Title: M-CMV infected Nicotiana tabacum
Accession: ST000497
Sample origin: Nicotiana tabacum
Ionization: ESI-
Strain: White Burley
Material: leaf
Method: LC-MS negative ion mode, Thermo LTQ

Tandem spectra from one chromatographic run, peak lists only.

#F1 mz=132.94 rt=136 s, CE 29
strong (>30%): 132.92
weak (<5%): 114.82

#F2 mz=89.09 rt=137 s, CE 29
strong (>30%): 88.74
medium (5-30%): 87.79

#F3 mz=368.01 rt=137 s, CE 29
strong (>30%): 350.07 178.91
medium (5-30%): 250.55 160.74
weak (<5%): 193.07 142.89 118.90

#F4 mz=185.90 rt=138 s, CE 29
strong (>30%): 167.94 166.84 147.96 146.81 123.80
medium (5-30%): 185.89 165.78 154.94 148.84 145.84 141.98 140.89 139.92 124.91 123.08 121.68 115.94 114.91 92.80 91.80 90.85 89.75

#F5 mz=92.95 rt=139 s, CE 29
strong (>30%): 92.85
weak (<5%): 89.93

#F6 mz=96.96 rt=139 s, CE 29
strong (>30%): 96.66
weak (<5%): 52.70

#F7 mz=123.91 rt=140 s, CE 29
strong (>30%): 79.74 61.79
medium (5-30%): 123.84 104.81 79.06
weak (<5%): 104.04

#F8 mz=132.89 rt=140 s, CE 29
strong (>30%): 132.87
weak (<5%): 114.79

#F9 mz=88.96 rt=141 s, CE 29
strong (>30%): 88.77
medium (5-30%): 87.82

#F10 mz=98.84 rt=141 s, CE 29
strong (>30%): 98.64
weak (<5%): 54.60

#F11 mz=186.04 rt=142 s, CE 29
strong (>30%): 167.92 166.93 147.92 146.93 123.87
medium (5-30%): 165.82 155.03 149.01 145.88 140.99 135.93 134.89 124.91 122.83 121.77 116.92 116.03 92.93 91.83 90.88 89.86 88.75

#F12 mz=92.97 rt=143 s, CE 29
strong (>30%): 92.80
weak (<5%): 90.90 61.91

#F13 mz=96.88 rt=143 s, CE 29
strong (>30%): 96.72
weak (<5%): 52.73

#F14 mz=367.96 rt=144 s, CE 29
strong (>30%): 350.07
weak (<5%): 178.89

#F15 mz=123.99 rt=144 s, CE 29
strong (>30%): 79.56 61.67
medium (5-30%): 123.83 104.79 78.63
weak (<5%): 103.94 91.94

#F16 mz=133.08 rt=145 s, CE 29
strong (>30%): 132.99
weak (<5%): 114.81

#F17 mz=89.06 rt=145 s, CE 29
strong (>30%): 88.77
medium (5-30%): 87.85

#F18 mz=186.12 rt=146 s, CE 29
strong (>30%): 167.89 166.98 147.86 146.99 124.96 123.92
medium (5-30%): 165.78 164.88 155.06 148.93 145.83 140.80 135.86 122.91 121.89 116.85 115.80 110.80 92.84 91.75 90.70 88.80

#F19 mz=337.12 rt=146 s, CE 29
strong (>30%): 190.97
medium (5-30%): 173.04 162.85
weak (<5%): 192.01

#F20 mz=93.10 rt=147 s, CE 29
strong (>30%): 92.83
weak (<5%): 90.86 61.96

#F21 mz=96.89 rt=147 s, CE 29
strong (>30%): 96.73
weak (<5%): 52.76

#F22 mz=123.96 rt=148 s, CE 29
strong (>30%): 79.73 61.72
medium (5-30%): 123.84 104.97 78.93

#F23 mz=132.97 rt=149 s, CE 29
strong (>30%): 132.94
weak (<5%): 115.02

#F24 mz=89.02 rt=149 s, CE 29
strong (>30%): 88.83
medium (5-30%): 87.87

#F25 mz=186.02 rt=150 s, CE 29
strong (>30%): 167.98 166.99 165.91 147.91 146.94 124.97 123.84
medium (5-30%): 169.02 154.81 148.80 146.08 141.06 134.82 122.76 121.93 116.91 115.88 92.96 91.85 90.88 89.94 88.89

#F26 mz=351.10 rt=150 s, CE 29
strong (>30%): 249.01
medium (5-30%): 333.13 250.03 230.95 112.82
weak (<5%): 267.08 175.08 100.88

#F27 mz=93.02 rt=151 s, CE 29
strong (>30%): 92.82
weak (<5%): 90.96 72.97

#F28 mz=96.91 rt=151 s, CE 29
strong (>30%): 96.71
weak (<5%): 52.68

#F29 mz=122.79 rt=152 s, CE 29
strong (>30%): 122.82
medium (5-30%): 121.08 103.85 77.73 59.83
weak (<5%): 114.90 104.87 93.98 90.00 58.50

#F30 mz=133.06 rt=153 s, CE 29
strong (>30%): 132.86
weak (<5%): 114.81

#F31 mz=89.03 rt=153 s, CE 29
strong (>30%): 88.82
medium (5-30%): 87.92

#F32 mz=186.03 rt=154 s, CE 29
strong (>30%): 167.94 166.91 147.86 146.97 140.92 124.93 123.86
medium (5-30%): 165.83 164.99 154.96 148.93 145.94 141.87 134.97 122.74 121.84 116.76 115.98 92.86 91.84 90.84 89.89

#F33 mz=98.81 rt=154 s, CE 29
strong (>30%): 98.71
weak (<5%): 54.79

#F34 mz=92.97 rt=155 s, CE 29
strong (>30%): 92.79
medium (5-30%): 91.86

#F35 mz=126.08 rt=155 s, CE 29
strong (>30%): 125.96
medium (5-30%): 124.95

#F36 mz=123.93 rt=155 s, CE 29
strong (>30%): 123.95 79.61 61.81
medium (5-30%): 104.88
weak (<5%): 78.77 59.73

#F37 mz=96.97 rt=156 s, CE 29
strong (>30%): 96.70
weak (<5%): 52.71

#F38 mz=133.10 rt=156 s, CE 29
strong (>30%): 132.92
weak (<5%): 114.95 88.87

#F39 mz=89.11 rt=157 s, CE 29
strong (>30%): 88.77
medium (5-30%): 87.88

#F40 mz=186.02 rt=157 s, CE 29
strong (>30%): 167.91 166.92 165.83 147.95 146.98 124.82 123.84
medium (5-30%): 168.93 156.11 149.01 145.97 141.92 140.92 123.05 121.68 116.86 115.77 103.94 92.70 91.79 90.75 89.89

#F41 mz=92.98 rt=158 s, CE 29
strong (>30%): 92.77
weak (<5%): 90.87

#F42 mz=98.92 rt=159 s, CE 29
strong (>30%): 98.72
weak (<5%): 54.75

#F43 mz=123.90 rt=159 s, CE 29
strong (>30%): 79.63 61.77
medium (5-30%): 123.83 104.80

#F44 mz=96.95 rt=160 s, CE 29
strong (>30%): 96.68
weak (<5%): 52.75

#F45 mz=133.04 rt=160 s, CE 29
strong (>30%): 132.98
weak (<5%): 114.80 88.93

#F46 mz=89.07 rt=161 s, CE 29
strong (>30%): 88.68
weak (<5%): 75.91 58.94

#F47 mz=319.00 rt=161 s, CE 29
strong (>30%): 183.92 181.93 137.85
medium (5-30%): 301.08 275.05 257.16 182.91
weak (<5%): 246.94 139.97 122.88

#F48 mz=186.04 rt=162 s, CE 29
strong (>30%): 167.96 166.99 147.97 146.88 125.02 123.92
medium (5-30%): 186.06 165.97 165.34 154.98 148.91 145.74 141.95 141.04 135.97 122.90 121.88 116.94 115.87 92.89 91.85 90.78

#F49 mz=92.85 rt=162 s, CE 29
strong (>30%): 92.78
weak (<5%): 61.97 60.90

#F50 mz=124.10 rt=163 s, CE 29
strong (>30%): 79.52 61.59
medium (5-30%): 123.86
weak (<5%): 104.69 103.81

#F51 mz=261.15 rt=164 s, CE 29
strong (>30%): 186.96 124.95
medium (5-30%): 188.13 168.98
weak (<5%): 126.06

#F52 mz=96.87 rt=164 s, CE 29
strong (>30%): 96.70
weak (<5%): 52.73

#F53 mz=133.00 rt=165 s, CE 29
strong (>30%): 132.90
weak (<5%): 114.91

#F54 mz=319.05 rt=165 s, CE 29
strong (>30%): 183.91 181.84 137.90
medium (5-30%): 301.00 275.03 257.06 182.94
weak (<5%): 247.17 122.87

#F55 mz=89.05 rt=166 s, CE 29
strong (>30%): 88.78
medium (5-30%): 88.08

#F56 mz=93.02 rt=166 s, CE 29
strong (>30%): 92.80
medium (5-30%): 91.97

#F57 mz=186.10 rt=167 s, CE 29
strong (>30%): 167.91 166.83 148.00 146.89 124.97 123.90
medium (5-30%): 168.92 165.86 154.91 153.98 148.92 145.90 140.86 134.87 122.84 121.84 116.82 115.86 92.85 91.69 90.86 88.78

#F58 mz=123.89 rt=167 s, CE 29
strong (>30%): 79.59 61.81
medium (5-30%): 123.73 104.83
weak (<5%): 103.94

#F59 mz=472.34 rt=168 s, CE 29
strong (>30%): 454.29
medium (5-30%): 455.27 326.14
weak (<5%): 228.03

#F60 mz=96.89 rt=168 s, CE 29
strong (>30%): 96.83
weak (<5%): 52.76

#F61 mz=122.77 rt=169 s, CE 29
strong (>30%): 122.96
medium (5-30%): 104.89 77.77
weak (<5%): 103.78 102.02 93.87 79.92 59.69

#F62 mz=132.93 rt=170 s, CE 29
strong (>30%): 132.86
weak (<5%): 114.95

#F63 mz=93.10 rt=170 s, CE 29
strong (>30%): 92.96 92.33
